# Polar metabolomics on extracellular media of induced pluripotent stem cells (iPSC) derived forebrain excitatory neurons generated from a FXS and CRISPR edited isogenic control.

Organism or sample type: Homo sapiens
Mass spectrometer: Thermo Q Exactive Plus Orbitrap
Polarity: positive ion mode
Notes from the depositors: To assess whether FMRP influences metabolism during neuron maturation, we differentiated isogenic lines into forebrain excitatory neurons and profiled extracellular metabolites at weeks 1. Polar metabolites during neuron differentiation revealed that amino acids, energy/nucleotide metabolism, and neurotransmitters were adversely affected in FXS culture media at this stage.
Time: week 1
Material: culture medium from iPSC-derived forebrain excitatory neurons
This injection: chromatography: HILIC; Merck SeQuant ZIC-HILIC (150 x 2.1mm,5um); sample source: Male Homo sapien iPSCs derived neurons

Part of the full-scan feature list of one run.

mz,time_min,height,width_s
212.106,0.46,4.0e4,26
159.121,0.46,3.7e4,17
191.085,0.46,3.6e4,52
149.107,0.46,3.2e4,15
296.116,0.46,3.1e4,26
133.097,0.46,3.0e4,35
206.117,0.51,2.8e4,10
93.041,0.54,2.3e4,15
163.133,0.56,4.2e4,26
134.118,0.56,3.0e4,9
211.180,0.56,2.9e4,23
148.087,0.58,2.0e5,119
131.060,0.58,6.0e4,93
127.098,0.58,5.2e4,109
140.107,0.58,3.8e4,28
162.066,0.58,3.8e4,10
126.074,0.58,3.5e4,23
144.077,0.58,3.1e4,17
222.149,0.58,2.9e4,6
230.139,0.58,2.9e4,7
196.064,0.58,2.8e4,13
169.142,0.61,5.2e4,92
168.102,0.61,3.2e4,35
200.093,0.61,3.0e4,16
179.081,0.61,3.0e4,9
182.118,0.61,2.7e4,9
130.154,0.63,6.6e4,39
149.060,0.63,3.1e4,12
199.152,0.66,4.1e4,13
232.119,0.66,3.1e4,16
319.054,0.66,3.0e4,19
126.092,0.68,9.9e4,118
194.104,0.68,4.6e4,13
171.076,0.68,3.8e4,17
210.124,0.68,3.6e4,83
177.102,0.68,3.4e4,19
215.158,0.68,3.2e4,9
159.100,0.68,3.1e4,55
121.076,0.71,1.3e5,115
157.989,0.71,5.5e4,28
297.220,0.71,4.6e4,35
228.007,0.71,4.2e4,25
156.113,0.71,4.1e4,26
190.097,0.71,3.7e4,66
178.061,0.71,3.3e4,10
158.040,0.71,3.2e4,15
126.111,0.71,3.1e4,9
154.050,0.71,3.1e4,10
211.108,0.71,3.1e4,13
338.174,0.71,3.0e4,9
207.113,0.73,3.0e4,9
228.196,0.73,2.4e4,10
254.175,0.75,4.0e4,19
203.184,0.75,3.1e4,20
237.164,0.75,2.6e4,10
141.102,0.78,1.4e5,118
208.119,0.78,3.5e4,41
187.144,0.78,3.4e4,15
118.123,0.80,3.6e4,29
149.096,0.80,3.5e4,39
268.104,0.83,4.1e4,38
177.139,0.83,3.9e4,39
112.059,0.83,3.5e4,33
182.129,0.85,3.6e4,50
159.076,0.85,2.6e4,12
101.116,0.85,2.5e4,12
126.066,0.88,2.8e5,119
106.087,0.88,2.3e5,93
209.103,0.88,5.5e4,79
140.107,0.88,3.8e4,39
184.133,0.88,3.3e4,34
73.085,0.88,3.2e4,19
162.066,0.88,3.2e4,17
177.066,0.88,3.0e4,13
119.061,0.90,2.6e4,12
252.025,0.92,5.0e4,68
130.166,0.92,3.9e4,10
83.086,0.92,3.1e4,28
130.154,0.95,8.5e4,26
130.164,0.95,5.4e4,38
208.023,0.95,4.9e4,12
174.055,0.95,2.7e4,22
131.156,0.97,5.2e4,36
156.113,0.97,3.6e4,39
141.983,0.97,3.1e4,12
158.986,0.97,3.0e4,17
120.066,0.97,2.2e4,13
215.158,1.00,4.8e4,67
261.088,1.02,4.5e4,7
89.108,1.02,3.9e4,57
224.114,1.02,3.6e4,13
152.118,1.02,3.0e4,19
157.989,1.04,4.5e4,61
192.102,1.04,4.2e4,60
132.089,1.04,4.2e4,86
111.044,1.04,3.7e4,23
232.169,1.04,3.3e4,13
159.121,1.04,3.1e4,23
114.128,1.07,2.3e5,116
118.083,1.07,8.7e4,54
209.201,1.07,5.2e4,41
212.106,1.07,4.4e4,60
178.130,1.07,4.3e4,16
126.074,1.07,4.2e4,17
232.119,1.07,3.8e4,15
109.040,1.07,3.6e4,28
321.115,1.07,3.1e4,13
87.100,1.07,3.1e4,29
206.093,1.07,2.7e4,15
149.060,1.07,2.4e4,12
125.090,1.09,3.9e4,50
373.086,1.09,3.8e4,44
221.074,1.09,2.9e4,9
206.117,1.09,2.9e4,22
101.060,1.12,3.4e4,57
133.063,1.12,2.6e4,15
171.138,1.14,4.1e4,54
107.967,1.14,3.3e4,17
164.101,1.14,2.6e4,19
550.628,1.17,2.8e4,20
114.075,1.17,2.8e4,17
150.027,1.17,2.5e4,10
283.165,1.19,4.0e4,35
119.061,1.19,2.7e4,22
177.066,1.21,4.0e4,19
152.107,1.21,3.7e4,57
207.157,1.21,3.4e4,28
74.099,1.21,3.3e4,15
162.091,1.21,3.1e4,17
190.134,1.21,3.1e4,15
160.087,1.21,3.1e4,41
227.117,1.21,3.0e4,38
206.067,1.24,3.9e4,82
188.129,1.24,3.3e4,7
240.170,1.24,2.9e4,58
237.164,1.24,2.6e4,16
104.037,1.26,4.4e4,73
178.131,1.26,4.3e4,13
296.051,1.26,4.1e4,86
149.060,1.26,3.6e4,17
146.071,1.26,2.9e4,10
194.104,1.26,2.6e4,12
109.076,1.29,3.1e5,118
181.134,1.29,3.8e4,25
182.118,1.29,3.3e4,28
217.105,1.29,3.1e4,16
296.116,1.29,3.0e4,31
421.173,1.29,2.8e4,13
133.101,1.31,3.8e4,55
238.118,1.31,2.7e4,13
106.065,1.31,2.5e4,10
175.090,1.34,3.5e4,22
163.133,1.36,3.7e4,32
133.097,1.36,3.4e4,42
134.118,1.36,3.3e4,52
200.093,1.36,2.5e4,13
141.139,1.39,3.2e4,20
136.051,1.39,3.0e4,17
206.154,1.41,2.3e5,50
154.097,1.41,1.9e5,119
99.092,1.41,1.8e5,118
118.082,1.41,1.0e5,76
208.023,1.41,6.6e4,52
160.901,1.41,4.8e4,22
222.149,1.41,4.4e4,64
337.296,1.41,4.2e4,38
162.066,1.41,3.4e4,23
126.074,1.41,3.3e4,9
174.149,1.41,3.1e4,29
159.076,1.41,2.9e4,54
220.170,1.41,2.6e4,12
175.087,1.41,2.5e4,17
236.035,1.41,2.4e4,16
228.196,1.41,2.4e4,12
85.077,1.43,3.1e5,119
138.066,1.43,2.0e5,119
126.103,1.43,1.3e5,119
186.112,1.43,5.2e4,66
185.092,1.43,4.6e4,89
212.084,1.43,4.3e4,64
368.425,1.43,3.7e4,64
152.093,1.43,3.4e4,64
188.107,1.43,3.2e4,12
164.071,1.43,3.0e4,31
165.066,1.43,2.9e4,19
86.072,1.43,2.8e4,23
175.123,1.43,2.4e4,28
218.103,1.46,4.5e4,60
178.072,1.46,3.4e4,39
141.085,1.46,3.3e4,35
293.222,1.46,3.1e4,23
231.077,1.46,3.1e4,13
178.131,1.48,5.0e4,22
232.119,1.48,4.8e4,39
128.090,1.48,4.3e4,111
187.144,1.48,3.9e4,45
178.036,1.48,3.8e4,17
144.077,1.48,3.6e4,54
423.182,1.48,2.5e4,42
158.081,1.51,3.7e4,39
